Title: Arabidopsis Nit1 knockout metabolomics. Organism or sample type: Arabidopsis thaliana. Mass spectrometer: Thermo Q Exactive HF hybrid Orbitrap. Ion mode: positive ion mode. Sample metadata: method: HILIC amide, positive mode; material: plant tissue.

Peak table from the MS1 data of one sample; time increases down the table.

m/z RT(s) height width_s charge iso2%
258.0114 68 1.8e6 2 - -
111.1170 68 1.6e6 2 - -
230.2119 68 1.3e6 2 - -
131.0527 69 6.9e6 2 - -
103.0578 69 2.6e6 2 - -
188.1284 69 1.8e6 5 1 -
130.1592 69 1.6e6 13 - -
148.0793 69 1.2e6 1 - -
158.1179 69 9.3e5 3 - -
117.0912 70 3.3e6 1 1 -
116.0708 70 2.7e6 3 1 -
215.1257 70 1.9e6 4 - -
138.1127 70 1.7e6 2 - -
231.0998 70 1.7e6 3 1 -
260.0592 70 1.6e6 2 - -
175.1331 70 1.1e6 2 - -
184.1335 70 9.4e5 2 - -
282.0412 70 8.7e5 2 - -
103.0755 70 8.4e5 2 - -
216.1961 70 3.3e6 2 - -
177.0947 70 1.5e6 2 - -
146.9805 70 1.1e6 7 - -
92.0371 70 1.1e6 4 - -
61.0400 70 9.9e5 6 - -
124.0396 71 1.1e6 2 - -
97.0762 71 1.1e6 2 - -
205.1373 71 4.1e6 2 1 -
195.1242 71 3.5e6 2 1 -
161.0789 71 3.1e6 2 1 56
96.0809 71 2.8e6 2 - -
115.0578 71 1.8e6 2 - -
182.0613 71 1.7e6 2 - -
154.1229 71 1.5e6 2 - -
177.1058 71 1.4e6 2 - -
143.0527 71 9.8e5 2 - -
161.0761 71 9.8e5 2 - -
130.0865 71 9.3e5 2 - -
88.0759 72 5.4e6 12 1 -
126.0915 72 4.7e6 2 - -
198.0353 72 3.1e6 2 - -
